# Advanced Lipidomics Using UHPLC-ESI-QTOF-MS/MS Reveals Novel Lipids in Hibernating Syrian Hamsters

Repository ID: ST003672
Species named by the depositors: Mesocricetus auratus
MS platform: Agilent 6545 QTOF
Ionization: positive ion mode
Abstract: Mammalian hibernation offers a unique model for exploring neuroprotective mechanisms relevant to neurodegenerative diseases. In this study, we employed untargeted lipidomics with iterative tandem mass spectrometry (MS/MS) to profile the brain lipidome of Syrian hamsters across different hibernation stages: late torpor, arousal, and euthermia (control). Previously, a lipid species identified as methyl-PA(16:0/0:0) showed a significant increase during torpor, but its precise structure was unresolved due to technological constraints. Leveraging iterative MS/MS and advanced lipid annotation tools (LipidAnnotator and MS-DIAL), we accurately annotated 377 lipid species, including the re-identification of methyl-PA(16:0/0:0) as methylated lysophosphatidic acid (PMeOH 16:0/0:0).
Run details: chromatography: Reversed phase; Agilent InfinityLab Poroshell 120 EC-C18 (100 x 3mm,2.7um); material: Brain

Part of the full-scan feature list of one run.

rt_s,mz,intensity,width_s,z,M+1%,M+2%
58,415.281,4.5e2,12,-,-,-
58,313.212,4.5e2,7,-,-,-
58,427.244,4.4e2,9,-,-,-
60,383.251,1.5e3,8,-,-,-
60,297.242,1.2e3,12,-,-,-
60,455.274,1.2e3,11,1,45,-
60,313.237,1.0e3,14,-,-,-
60,652.381,1.0e3,5,-,-,-
60,401.264,9.9e2,12,-,-,-
60,443.310,9.4e2,23,-,-,-
60,349.177,9.0e2,8,-,-,-
60,510.318,8.3e2,8,-,-,-
60,346.258,7.1e2,15,-,-,-
60,389.299,7.0e2,20,-,-,-
60,130.097,6.9e2,28,-,-,-
60,447.342,6.6e2,8,-,-,-
60,353.269,6.4e2,6,-,-,-
60,483.306,6.3e2,16,-,-,-
60,724.439,6.1e2,8,-,-,-
60,371.256,5.9e2,19,-,-,-
60,381.203,5.9e2,6,-,-,-
60,363.253,5.8e2,8,-,-,-
60,144.927,5.8e2,49,-,-,-
60,708.442,5.7e2,9,-,-,-
60,343.223,5.5e2,9,-,-,-
60,549.389,5.5e2,6,-,-,-
60,433.277,5.4e2,5,-,-,-
60,465.296,5.3e2,11,-,-,-
60,461.322,5.2e2,21,-,-,-
60,694.427,5.1e2,9,-,-,-
60,338.237,5.1e2,8,-,-,-
60,608.320,4.9e2,10,-,-,-
60,445.292,4.8e2,18,-,-,-
60,558.421,4.8e2,18,-,-,-
60,437.264,4.8e2,11,-,-,-
60,455.311,4.8e2,11,-,-,-
60,429.257,4.7e2,11,-,-,-
60,444.303,4.4e2,6,-,-,-
60,650.366,4.3e2,8,-,-,-
60,401.302,1.3e3,9,-,-,-
60,467.312,8.3e2,11,-,-,-
60,399.285,8.3e2,16,-,-,-
60,445.327,7.2e2,17,-,-,-
60,638.367,6.7e2,10,-,-,-
60,439.316,6.3e2,8,-,-,-
60,469.327,5.1e2,14,-,-,-
60,692.414,4.9e2,8,-,-,-
60,415.318,4.7e2,5,-,-,-
60,443.240,4.6e2,10,-,-,-
60,428.304,4.6e2,7,-,-,-
62,337.236,1.1e3,16,-,-,-
62,267.231,7.9e2,9,-,-,-
63,257.186,8.4e2,9,-,-,-
63,487.281,4.8e2,7,-,-,-
64,269.211,1.2e3,5,-,-,-
64,251.201,1.2e3,6,-,-,-
64,307.167,6.9e2,4,-,-,-
64,268.201,6.9e2,5,-,-,-
64,522.285,4.8e2,4,-,-,-
64,400.305,1.8e3,13,-,-,-
64,523.362,9.5e2,14,1,40,-
64,366.300,8.4e2,5,-,-,-
64,291.194,7.8e2,9,-,-,-
64,423.285,5.4e2,22,-,-,-
65,135.080,1.8e3,4,-,-,-
65,382.295,1.6e3,11,-,-,-
65,507.366,1.4e3,5,1,29,-
65,460.270,1.4e3,3,-,-,-
65,562.337,1.3e3,3,-,-,-
65,453.168,1.2e3,3,-,-,-
65,295.117,9.5e2,3,-,-,-
65,431.306,9.3e2,7,-,-,-
65,574.339,8.4e2,3,-,-,-
65,397.200,8.1e2,5,-,-,-
65,548.321,7.8e2,4,-,-,-
65,309.206,6.8e2,9,-,-,-
65,516.332,6.5e2,3,-,-,-
65,475.339,6.1e2,7,-,-,-
65,544.363,5.8e2,3,-,-,-
65,511.281,5.6e2,4,-,-,-
65,488.300,5.5e2,4,-,-,-
65,588.356,4.7e2,4,-,-,-
65,503.274,4.6e2,5,-,-,-
65,449.310,4.6e2,6,-,-,-
65,447.300,9.4e2,10,-,-,-
65,465.305,8.0e2,4,-,-,-
65,107.086,6.2e2,4,-,-,-
65,536.298,5.7e2,13,-,-,-
65,180.903,5.3e2,20,-,-,-
65,437.193,5.2e2,7,-,-,-
65,391.257,4.8e2,5,-,-,-
65,381.227,4.4e2,5,-,-,-
66,432.332,7.0e2,10,-,-,-
66,325.238,4.9e2,4,-,-,-
66,397.305,4.8e2,13,-,-,-
67,271.202,9.3e2,4,-,-,-
67,416.338,7.1e2,13,-,-,-
67,395.291,6.5e2,15,-,-,-
67,415.277,5.7e2,12,-,-,-
67,176.138,4.9e2,20,-,-,-
